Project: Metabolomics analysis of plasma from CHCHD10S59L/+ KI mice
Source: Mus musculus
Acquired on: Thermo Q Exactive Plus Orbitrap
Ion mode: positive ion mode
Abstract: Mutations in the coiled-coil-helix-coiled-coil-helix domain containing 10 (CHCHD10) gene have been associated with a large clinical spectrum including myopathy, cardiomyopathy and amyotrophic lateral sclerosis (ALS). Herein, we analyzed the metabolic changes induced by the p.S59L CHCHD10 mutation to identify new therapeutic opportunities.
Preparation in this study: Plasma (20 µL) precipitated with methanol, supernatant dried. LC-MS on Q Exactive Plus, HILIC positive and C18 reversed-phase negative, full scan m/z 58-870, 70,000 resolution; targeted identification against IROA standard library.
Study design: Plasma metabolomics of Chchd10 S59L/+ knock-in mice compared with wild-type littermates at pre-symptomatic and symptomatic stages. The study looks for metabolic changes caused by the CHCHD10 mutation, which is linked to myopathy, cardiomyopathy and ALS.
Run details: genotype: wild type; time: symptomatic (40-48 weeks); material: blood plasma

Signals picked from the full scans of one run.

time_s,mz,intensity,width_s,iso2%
797,520.341,3.2e5,1,-
798,494.813,6.7e5,1,-
798,471.797,5.9e5,1,-
798,128.951,5.7e5,2,-
798,139.988,5.2e5,2,-
798,325.249,3.9e5,1,-
798,453.786,3.9e5,1,-
798,299.890,3.8e5,1,-
798,113.964,3.6e5,2,-
798,301.889,3.3e5,1,-
798,349.019,3.3e5,2,-
798,470.813,3.2e5,1,-
798,140.952,2.9e5,1,-
798,490.819,2.6e5,1,-
798,162.113,2.0e6,2,-
798,204.124,8.3e5,2,-
798,144.102,8.3e5,1,-
798,119.090,5.8e5,141,-
798,169.978,4.4e5,2,-
798,158.118,4.3e5,2,-
798,138.055,2.6e5,2,-
798,223.989,1.1e6,1,-
798,132.077,1.0e6,2,-
798,114.067,9.5e5,2,-
798,74.072,7.0e5,1,-
798,186.957,6.2e5,1,-
798,184.986,5.0e5,1,-
798,158.962,4.8e5,1,-
798,200.973,4.7e5,2,-
798,170.118,4.7e5,2,-
798,81.046,2.7e5,2,-
800,176.129,2.9e5,5,-
800,112.076,5.2e5,17,-
802,111.075,2.9e5,3,-
802,303.885,2.8e5,1,-
802,151.097,2.6e5,104,-
803,413.745,2.7e5,4,-
804,70.066,3.3e5,6,-
804,496.341,2.7e5,1,-
806,370.164,6.0e5,5,-
806,102.092,3.7e5,51,-
806,124.087,3.2e5,61,-
809,144.983,3.0e5,12,-
809,354.013,3.0e5,6,-
811,112.076,5.1e5,4,-
811,70.066,4.1e5,7,-
812,496.341,4.5e5,1,-
812,368.148,8.8e5,5,-
812,120.102,3.3e5,43,-
812,372.143,8.9e5,5,-
812,86.061,5.6e5,7,-
812,70.066,5.1e5,2,-
812,265.192,2.8e5,6,-
813,72.082,5.2e5,54,-
813,176.117,5.0e5,4,-
813,496.341,5.0e5,1,-
813,114.092,5.7e5,72,-
813,112.076,5.3e5,6,-
813,158.093,6.5e5,4,-
813,61.041,5.8e5,79,-
813,130.098,3.8e5,4,-
814,496.341,3.7e5,1,-
814,100.076,3.5e5,30,-
814,74.061,5.2e5,20,-
815,523.131,3.1e5,4,37
815,314.137,5.2e5,4,-
816,496.341,8.6e5,1,-
818,132.066,2.7e5,193,-
818,470.217,3.8e5,3,-
818,697.031,3.6e5,6,90
818,288.156,1.8e6,5,2
818,235.093,7.5e5,9,-
818,114.092,5.0e5,6,-
818,353.011,4.5e5,8,-
818,384.180,4.1e5,4,-
819,371.001,3.4e5,14,-
820,428.170,3.0e5,4,-
823,496.341,2.6e5,1,-
826,114.092,5.0e5,53,-
826,386.195,3.9e5,4,-
828,358.127,5.4e5,4,-
829,162.113,3.6e5,2,-
829,120.102,3.1e5,7,-
829,132.077,2.8e5,2,-
831,112.076,5.3e5,25,-
833,86.061,5.8e5,166,-
834,356.148,1.3e6,6,-
835,120.102,3.0e5,7,-
835,74.061,5.2e5,90,-
837,282.280,4.1e5,2,-
838,494.813,6.9e5,1,-
838,128.951,6.6e5,1,-
838,139.988,6.2e5,1,-
838,471.797,6.0e5,1,-
838,470.814,4.0e5,1,-
838,113.964,3.9e5,1,-
838,299.890,3.8e5,1,-
838,453.786,3.8e5,1,-
838,296.259,3.5e5,2,-
838,490.819,3.3e5,1,-
838,81.046,2.6e5,1,-
838,162.113,1.9e6,1,-
838,223.989,1.2e6,1,-
838,144.102,8.0e5,1,-
838,204.124,7.3e5,1,-
838,184.986,7.3e5,1,-
838,132.077,6.9e5,1,-
838,186.957,6.7e5,1,-
838,114.067,6.6e5,2,-
838,74.072,6.0e5,1,-
838,158.118,4.3e5,1,-
838,158.962,4.2e5,1,-
838,170.118,4.1e5,1,-
838,169.978,4.0e5,1,-
838,200.973,3.6e5,1,-
838,181.989,3.2e5,1,-
838,182.986,3.0e5,2,-
838,199.988,2.9e5,1,-
838,138.055,2.6e5,1,-
838,496.341,2.1e6,1,5
838,520.342,3.9e5,1,-
838,524.373,3.6e5,1,-
838,522.358,2.7e5,1,-
840,147.113,9.5e5,15,-
840,496.341,1.2e6,1,-
842,97.040,2.7e5,4,-
842,303.885,1.5e6,1,-
842,162.113,1.5e6,1,-
842,223.989,9.3e5,1,-
842,496.341,7.3e5,1,-
842,186.957,6.9e5,1,-
842,184.986,6.4e5,1,-
842,132.077,5.9e5,3,-
842,144.102,5.7e5,3,-
842,74.072,5.3e5,1,-
842,204.124,5.2e5,1,-
842,139.988,5.1e5,3,-
842,158.962,4.3e5,1,-
842,200.973,4.0e5,1,-
842,128.951,3.9e5,3,-
842,169.978,3.5e5,3,-
842,170.118,3.3e5,3,-
842,186.981,2.7e5,1,-
842,86.097,2.6e5,1,-
844,120.102,3.0e5,9,-
846,496.341,9.8e5,1,-
846,112.076,4.8e5,10,-
848,496.341,1.3e6,1,-
851,120.102,3.0e5,50,-
851,109.077,2.0e6,5,-
852,185.056,1.8e6,4,-
852,102.092,3.3e5,13,-
853,60.045,5.3e5,61,-
854,496.341,6.6e5,1,-
855,292.016,3.8e5,6,-
856,293.008,1.6e6,6,15
856,133.098,9.1e5,6,-
856,332.040,7.2e5,7,-
856,274.140,3.0e5,4,-
856,235.093,5.3e5,25,-
856,334.035,3.0e5,6,-
856,115.087,2.6e5,7,-
857,151.097,2.5e5,16,-
857,70.066,4.7e5,48,-
863,572.811,2.7e5,10,-
864,496.341,4.8e5,1,-
867,496.341,7.0e5,1,-
870,102.092,3.4e5,11,-
871,240.100,1.0e6,5,-
873,496.341,1.3e6,1,-
873,282.280,6.3e5,1,-
873,296.259,4.5e5,1,-
873,530.349,3.7e5,2,-
873,280.264,2.6e5,1,-
875,496.341,6.6e5,1,-
875,296.259,3.5e5,1,-
875,129.103,2.8e5,5,-
876,84.082,1.7e6,5,-
876,104.108,7.0e5,2,-
876,162.113,3.6e5,2,-
878,112.076,5.3e5,25,-
880,256.095,7.3e5,6,-
880,203.151,7.4e5,5,-
880,558.796,6.8e5,7,-
880,112.076,5.2e5,48,-
883,102.092,3.1e5,6,-
885,70.066,3.3e5,8,-
894,102.092,3.2e5,10,-
894,125.987,3.4e5,82,-
899,70.066,3.3e5,98,-
899,309.167,2.9e5,11,-
899,124.087,1.0e6,19,-
899,191.140,3.3e5,6,-
901,203.151,2.0e6,5,-
901,171.096,2.6e5,15,-
903,362.233,3.1e5,4,-
903,303.885,1.4e6,1,-
903,104.108,1.3e6,1,-
903,162.113,5.2e5,1,-
903,186.957,4.4e5,1,-
903,128.951,3.8e5,1,-
903,223.989,3.7e5,1,-
903,158.962,3.0e5,1,-
905,114.092,5.1e5,51,-
907,226.085,2.9e5,6,-
910,184.170,3.4e5,7,-
911,102.092,3.4e5,17,-
913,120.102,2.9e5,16,-
921,496.341,3.3e5,2,-
921,120.102,2.8e5,10,-
923,161.129,1.4e6,5,-
925,199.069,3.6e5,11,-
926,276.005,4.7e5,36,-
926,159.077,2.7e5,21,-
927,102.056,1.3e6,29,-
927,102.092,3.1e5,16,-
928,282.280,3.2e5,3,-
929,60.045,5.2e5,113,-
930,114.092,4.6e5,8,-
930,104.108,1.8e6,1,-
930,162.113,8.5e5,1,-
930,186.957,5.2e5,1,-
930,223.989,5.0e5,1,-
930,74.072,4.5e5,1,-
930,158.962,4.0e5,1,-
930,128.951,3.7e5,2,-
930,144.102,3.5e5,2,-
930,169.978,3.4e5,2,-
930,184.986,3.4e5,1,-
930,204.124,3.0e5,1,-
930,170.118,2.9e5,1,-
930,113.964,2.7e5,17,-
930,494.813,2.6e5,1,-
930,139.988,2.6e5,1,-
930,132.077,2.6e5,2,-
932,112.076,4.7e5,17,-
933,191.103,3.2e5,31,-
933,496.341,2.9e5,1,-
936,114.092,4.3e5,3,-
937,149.024,3.2e5,85,-
940,256.095,3.0e5,8,-
942,102.092,3.5e5,35,-
944,72.082,6.2e5,62,-
944,112.076,4.6e5,1,-
956,227.115,3.8e5,4,-
957,74.061,4.9e5,62,-
960,125.987,2.8e5,10,-
979,383.736,3.4e5,4,-
979,376.728,4.4e5,4,-
980,112.076,5.0e5,39,-
982,149.024,3.4e5,65,-
983,125.987,3.2e5,62,-
984,195.123,3.0e5,478,-
985,280.093,1.2e6,5,-
985,259.109,3.7e5,5,-
985,102.092,3.7e5,44,-
985,515.214,1.2e6,3,5
985,61.041,5.8e5,172,-
985,98.985,2.5e5,5,-
985,336.088,1.6e6,5,-
985,296.067,6.2e5,4,-
985,744.207,5.1e5,3,-
985,74.061,4.8e5,1,-
985,158.154,4.6e5,415,-
985,125.000,3.8e5,5,-
985,154.134,3.2e5,1,-
986,184.074,4.5e5,5,-
986,151.097,2.9e5,110,-
986,120.102,3.2e5,67,-
987,112.076,5.1e5,5,-
988,154.134,1.1e6,4,-
988,70.066,2.9e5,2,-
989,104.071,2.6e5,74,-
990,162.113,2.7e5,4,-
990,303.885,2.6e5,2,-
992,60.045,4.4e5,30,-
995,112.076,5.2e5,11,-
998,120.102,2.9e5,17,-
1004,104.071,2.8e5,23,-
1008,124.087,2.9e5,87,-
1012,74.061,4.7e5,28,-
1012,120.102,2.8e5,6,-
1014,120.102,2.8e5,2,-
1015,102.092,3.1e5,5,-
1016,74.061,5.1e5,46,-
1016,70.066,3.2e5,34,-
1016,102.092,3.0e5,3,-
1019,175.145,5.0e5,6,-
1020,61.041,5.6e5,71,-
1020,60.045,4.7e5,18,-
1021,102.092,3.1e5,6,-
1023,70.066,3.0e5,2,-
1025,120.102,3.1e5,10,-
1027,70.066,3.2e5,66,-
1027,120.102,3.1e5,1,-
1027,184.074,1.2e6,11,-
1027,83.061,1.0e6,67,-
1027,112.076,5.2e5,33,-
1028,120.102,2.7e5,1,-
1029,60.045,4.7e5,25,-
1041,368.233,5.3e5,4,-
1048,102.092,3.4e5,26,-
1051,104.108,1.6e6,1,-
1051,186.957,6.6e5,1,-
1051,162.113,5.3e5,1,-
1051,158.962,5.0e5,1,-
1051,223.989,4.8e5,1,-
1051,144.102,3.5e5,3,-
1051,74.072,3.1e5,2,-
1051,186.981,2.9e5,1,-
1051,199.988,2.7e5,1,-
1051,470.813,2.6e5,1,-
1051,184.986,9.2e5,1,-
1051,143.959,3.8e5,1,-
1052,139.988,1.0e6,1,-
1052,128.951,6.4e5,1,-
1052,494.813,6.2e5,2,-
1052,471.797,5.5e5,2,-
1052,169.978,4.8e5,2,-
1052,113.964,4.1e5,1,-
1052,141.984,4.1e5,1,-
1052,116.972,4.0e5,1,-
1052,470.813,3.8e5,1,-
1052,301.889,3.3e5,2,-
1052,453.786,3.1e5,2,-
1052,306.893,3.1e5,2,-
1054,361.225,7.4e5,3,-
1055,678.437,2.7e5,11,-
1056,670.439,3.6e5,14,-
1056,184.986,9.0e5,2,-
1056,143.959,3.3e5,1,-
1056,186.982,3.1e5,1,-
1056,140.996,2.7e5,2,-
1057,86.097,3.5e5,2,-
1057,102.092,3.5e5,18,-
1058,125.987,4.3e5,21,-
1059,72.082,4.6e5,87,-
1059,61.041,4.3e5,2,-
1060,132.077,4.7e5,1,-
1060,61.041,4.0e5,1,-
1061,241.130,1.1e6,2,-
1064,315.635,4.2e5,3,-
1065,246.182,2.8e5,2,-
1067,74.061,3.2e5,9,-
1067,228.099,2.7e5,3,-
1070,60.045,3.4e5,7,-
1070,167.013,8.7e5,13,-
1070,315.635,3.4e5,4,-
1070,143.997,2.7e5,13,-
1071,355.012,4.1e5,24,-
1071,125.987,8.1e5,14,-
1071,84.960,5.3e5,15,-
1072,74.061,4.1e5,5,-
1073,60.045,4.1e5,6,-
1074,242.114,1.2e6,3,-
1074,184.986,8.6e5,1,-
1074,104.108,8.3e5,2,-
1074,139.988,5.6e5,1,-
1074,143.959,3.9e5,1,-
1074,303.885,3.6e5,1,-
1074,158.962,3.3e5,1,-
1074,186.957,3.2e5,1,-
1074,186.981,3.0e5,1,-
1074,140.996,2.8e5,1,-
1075,74.061,3.7e5,2,-
1076,112.076,6.3e5,45,-
1076,74.061,4.2e5,4,-
1077,72.082,3.0e5,7,-
1077,88.040,2.7e5,24,-
1077,119.090,8.2e5,38,-
1077,104.108,1.0e6,2,-
1077,83.061,4.1e5,11,-
1078,102.056,5.1e5,10,-
1079,112.076,6.5e5,5,-
1080,120.102,4.9e5,38,-
1080,74.061,4.8e5,5,-
1080,184.986,4.5e5,4,-
1080,223.989,3.0e5,4,-
1081,551.323,3.0e5,5,-
1083,125.987,3.9e5,11,-
1084,132.066,4.5e5,16,-
1084,104.071,3.0e5,43,-
1084,315.081,1.3e6,22,-
1084,191.103,4.8e5,18,-
1085,224.129,1.9e6,34,-
1085,102.056,5.6e5,5,-
1085,74.061,4.4e5,2,-
1086,74.061,5.1e5,3,-
1087,346.010,1.6e6,35,-
1087,102.056,5.3e5,10,-
1087,114.056,3.6e5,21,-
1087,73.029,2.6e5,1,-
1088,205.082,5.3e5,18,-
1088,225.132,2.6e5,31,-
1090,74.061,5.0e5,2,-
1090,263.088,3.6e5,19,-
1091,114.056,3.8e5,3,-
1091,74.061,5.1e5,2,-
1091,60.045,5.2e5,15,-
1093,60.045,5.5e5,6,-
